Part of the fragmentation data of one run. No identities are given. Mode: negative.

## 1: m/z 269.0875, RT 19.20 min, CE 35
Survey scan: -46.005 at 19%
'133.016': 90 | '148.945': 50 | '223.014': 999 | '225.113': 129

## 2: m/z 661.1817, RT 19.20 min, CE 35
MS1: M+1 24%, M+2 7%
'378.107': 31 | '435.326': 62 | '436.264': 36 | '448.046': 30 | '453.281': 138 | '471.234': 485 | '472.272': 371 | '496.327': 35 | '513.271': 157 | '514.403': 152 | '550.275': 31 | '568.297': 81 | '585.343': 207 | '586.252': 441 | '601.493': 41 | '602.368': 75 | '612.144': 30 | '618.399': 45 | '620.322': 152 | '629.280': 420 | '630.236': 999 | '643.303': 108 | '644.331': 475

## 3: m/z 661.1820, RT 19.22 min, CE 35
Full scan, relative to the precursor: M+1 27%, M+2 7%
'411.192': 30 | '435.274': 37 | '453.173': 65 | '471.223': 594 | '513.308': 134 | '525.461': 30 | '567.157': 133 | '585.252': 441 | '601.331': 102 | '611.195': 41 | '619.394': 118 | '629.329': 999 | '643.428': 236

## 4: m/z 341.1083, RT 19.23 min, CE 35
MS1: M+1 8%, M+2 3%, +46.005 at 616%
'100.914': 71 | '113.042': 172 | '118.849': 142 | '130.930': 75 | '142.970': 157 | '148.924': 42 | '161.005': 216 | '178.946': 999 | '207.200': 73 | '295.186': 65

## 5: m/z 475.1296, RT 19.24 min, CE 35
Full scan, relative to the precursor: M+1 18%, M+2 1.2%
'134.143': 142 | '284.171': 211 | '341.970': 102 | '378.384': 47 | '380.740': 283 | '383.115': 259 | '385.956': 305 | '392.029': 220 | '393.945': 290 | '429.838': 834 | '432.151': 131 | '457.817': 999 | '458.478': 116

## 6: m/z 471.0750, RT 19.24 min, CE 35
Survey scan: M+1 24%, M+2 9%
'297.113': 38 | '341.213': 119 | '387.102': 464 | '424.969': 999

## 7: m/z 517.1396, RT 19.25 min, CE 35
'305.156': 116 | '341.050': 706 | '343.261': 603 | '345.077': 227 | '349.072': 102 | '366.391': 614 | '371.332': 822 | '383.038': 195 | '433.097': 263 | '473.192': 999 | '499.362': 264

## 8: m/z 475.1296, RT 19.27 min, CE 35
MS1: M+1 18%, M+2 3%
'132.935': 637 | '191.056': 177 | '252.869': 89 | '281.069': 519 | '284.050': 875 | '325.089': 620 | '329.188': 734 | '340.975': 221 | '355.301': 487 | '385.095': 677 | '386.975': 703 | '391.129': 209 | '415.082': 368 | '428.685': 274 | '429.464': 129 | '431.024': 562 | '442.402': 301 | '445.705': 923 | '446.475': 436 | '457.329': 999

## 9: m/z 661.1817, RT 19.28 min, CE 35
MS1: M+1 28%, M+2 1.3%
'411.310': 50 | '435.193': 59 | '453.294': 68 | '471.203': 796 | '495.354': 49 | '513.290': 155 | '567.222': 124 | '569.278': 35 | '585.262': 393 | '601.351': 149 | '619.309': 143 | '629.249': 999 | '643.282': 214

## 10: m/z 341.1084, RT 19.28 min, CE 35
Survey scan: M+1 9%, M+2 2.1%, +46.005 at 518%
'101.027': 34 | '112.931': 199 | '118.980': 218 | '130.878': 66 | '142.986': 215 | '160.959': 168 | '178.997': 999 | '207.251': 45 | '209.061': 40 | '256.966': 46 | '295.063': 80 | '322.980': 33

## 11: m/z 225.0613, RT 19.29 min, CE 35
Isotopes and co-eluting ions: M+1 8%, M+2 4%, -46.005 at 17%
'181.093': 999

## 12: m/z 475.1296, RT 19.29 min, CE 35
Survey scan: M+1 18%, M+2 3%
'254.945': 378 | '318.992': 667 | '326.163': 453 | '329.219': 766 | '341.697': 280 | '347.232': 391 | '348.258': 730 | '353.094': 475 | '387.956': 999 | '401.999': 239 | '429.929': 999 | '458.347': 472

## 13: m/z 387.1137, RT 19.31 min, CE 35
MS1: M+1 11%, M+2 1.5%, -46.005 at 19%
'341.172': 999

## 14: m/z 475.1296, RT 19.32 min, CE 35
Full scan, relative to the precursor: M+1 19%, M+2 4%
'132.897': 400 | '209.207': 122 | '269.331': 195 | '281.963': 106 | '303.090': 148 | '312.711': 105 | '323.330': 139 | '329.263': 325 | '339.872': 273 | '341.009': 541 | '349.144': 482 | '355.407': 153 | '369.426': 115 | '384.846': 516 | '392.262': 98 | '403.007': 90 | '409.466': 535 | '413.144': 90 | '429.197': 585 | '430.113': 402 | '430.973': 705 | '442.081': 457 | '455.348': 330 | '456.220': 114 | '457.298': 999 | '457.957': 440

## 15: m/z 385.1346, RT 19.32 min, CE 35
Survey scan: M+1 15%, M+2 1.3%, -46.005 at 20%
'339.186': 999

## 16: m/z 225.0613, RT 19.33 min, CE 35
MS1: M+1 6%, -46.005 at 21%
'180.993': 999

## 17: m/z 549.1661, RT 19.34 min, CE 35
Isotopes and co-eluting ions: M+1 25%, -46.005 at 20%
'323.131': 43 | '332.938': 46 | '375.052': 49 | '403.240': 56 | '404.045': 32 | '415.020': 104 | '427.486': 58 | '433.375': 37 | '434.169': 34 | '503.239': 999 | '506.091': 180

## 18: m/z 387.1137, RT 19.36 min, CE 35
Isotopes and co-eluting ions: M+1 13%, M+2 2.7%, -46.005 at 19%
'341.129': 999

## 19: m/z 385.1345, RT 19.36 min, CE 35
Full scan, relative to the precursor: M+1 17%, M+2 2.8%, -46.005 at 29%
'339.139': 999

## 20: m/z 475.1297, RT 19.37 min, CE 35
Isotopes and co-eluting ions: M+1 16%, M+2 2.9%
'132.892': 828 | '262.849': 244 | '327.030': 864 | '329.036': 910 | '341.273': 908 | '344.093': 558 | '363.254': 273 | '383.374': 310 | '384.994': 999 | '387.379': 578 | '391.016': 178 | '429.195': 702 | '429.936': 246 | '431.146': 220 | '441.249': 485 | '457.736': 357

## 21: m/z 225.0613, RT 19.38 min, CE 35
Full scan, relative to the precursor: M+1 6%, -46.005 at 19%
'181.100': 999

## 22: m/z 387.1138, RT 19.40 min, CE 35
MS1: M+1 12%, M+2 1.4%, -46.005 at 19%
'341.133': 999

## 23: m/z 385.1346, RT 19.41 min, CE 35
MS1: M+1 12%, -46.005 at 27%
'339.190': 999

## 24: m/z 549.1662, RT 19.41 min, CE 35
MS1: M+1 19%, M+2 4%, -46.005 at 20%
'207.223': 65 | '383.276': 49 | '503.182': 999 | '516.850': 31 | '531.117': 52 | '532.063': 88

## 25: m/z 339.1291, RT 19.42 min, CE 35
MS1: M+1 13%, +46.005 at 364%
'160.900': 66 | '207.133': 999

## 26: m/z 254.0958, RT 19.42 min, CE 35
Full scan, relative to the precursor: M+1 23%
'123.875': 101 | '137.949': 241 | '164.149': 82 | '179.973': 155 | '191.141': 69 | '208.218': 999 | '210.067': 341 | '224.097': 138 | '235.995': 230

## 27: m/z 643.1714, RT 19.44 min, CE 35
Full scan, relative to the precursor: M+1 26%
'303.104': 124 | '321.200': 89 | '479.137': 210 | '497.192': 126 | '539.275': 221 | '625.273': 999

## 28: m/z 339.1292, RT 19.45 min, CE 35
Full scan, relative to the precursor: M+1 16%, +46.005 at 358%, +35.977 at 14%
'161.026': 79 | '207.100': 999 | '293.118': 33

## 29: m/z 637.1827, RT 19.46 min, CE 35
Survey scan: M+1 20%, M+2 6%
'232.979': 256 | '247.027': 106 | '324.309': 97 | '370.867': 90 | '428.955': 90 | '441.116': 129 | '463.237': 182 | '464.857': 301 | '499.030': 591 | '503.320': 999 | '529.320': 75 | '540.839': 485 | '549.688': 157 | '591.015': 630 | '591.783': 400 | '592.909': 73

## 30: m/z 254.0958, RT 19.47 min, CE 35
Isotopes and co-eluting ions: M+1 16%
'139.953': 233 | '158.010': 265 | '164.084': 117 | '170.069': 330 | '179.165': 172 | '179.935': 147 | '181.988': 82 | '190.906': 110 | '196.975': 117 | '205.917': 100 | '207.877': 788 | '209.971': 262 | '227.169': 149 | '236.118': 999

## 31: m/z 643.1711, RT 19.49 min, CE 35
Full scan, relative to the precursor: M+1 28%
'303.058': 109 | '321.154': 101 | '437.111': 42 | '479.222': 238 | '497.171': 105 | '539.191': 396 | '625.180': 999

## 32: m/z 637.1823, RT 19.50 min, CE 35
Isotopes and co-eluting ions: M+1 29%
'296.893': 380 | '445.104': 181 | '459.167': 100 | '499.278': 118 | '502.710': 494 | '503.431': 784 | '578.253': 207 | '591.393': 999 | '592.681': 190

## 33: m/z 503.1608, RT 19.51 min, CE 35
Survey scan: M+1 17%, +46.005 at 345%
'143.064': 95 | '161.004': 241 | '178.933': 313 | '323.168': 112 | '341.246': 999 | '383.263': 85 | '457.226': 171

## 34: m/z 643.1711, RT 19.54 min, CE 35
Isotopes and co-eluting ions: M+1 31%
'303.098': 73 | '321.202': 47 | '479.146': 161 | '497.253': 112 | '539.165': 346 | '625.157': 999

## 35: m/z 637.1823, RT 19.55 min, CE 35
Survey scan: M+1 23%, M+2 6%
'294.950': 49 | '501.149': 70 | '503.230': 999 | '504.174': 58 | '576.962': 442 | '609.365': 106

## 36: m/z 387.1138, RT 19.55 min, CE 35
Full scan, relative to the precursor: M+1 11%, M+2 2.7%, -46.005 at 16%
'341.129': 154 | '342.153': 999

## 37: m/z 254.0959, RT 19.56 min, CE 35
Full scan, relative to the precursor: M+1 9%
'87.867': 58 | '163.948': 59 | '169.957': 98 | '180.214': 107 | '186.086': 40 | '192.188': 193 | '194.147': 37 | '208.147': 999 | '210.170': 226 | '235.820': 138

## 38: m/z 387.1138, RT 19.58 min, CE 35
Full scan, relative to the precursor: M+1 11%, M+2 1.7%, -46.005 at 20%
'341.143': 71 | '342.262': 999

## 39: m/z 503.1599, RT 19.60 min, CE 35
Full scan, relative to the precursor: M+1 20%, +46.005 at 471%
'142.970': 65 | '161.006': 125 | '178.979': 644 | '250.889': 55 | '262.001': 38 | '283.314': 33 | '340.696': 152 | '341.297': 999 | '369.298': 41 | '413.022': 152 | '415.206': 56 | '419.042': 62 | '425.189': 108 | '457.167': 260 | '459.179': 43 | '467.168': 49

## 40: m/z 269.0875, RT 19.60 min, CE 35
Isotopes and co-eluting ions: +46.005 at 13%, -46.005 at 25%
'132.916': 46 | '183.020': 31 | '223.021': 999 | '225.057': 65

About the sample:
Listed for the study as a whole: Petroselinum crispum, blank sample
Mass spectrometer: LTQ-FT (Thermo Fisher Scientific)
This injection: organism: Petroselinum crispum; tissue: shoot; treatment: cultivation shelf grown, 34S labeled; cultivar: Paramount
Title: LC-MS analysis of parsley
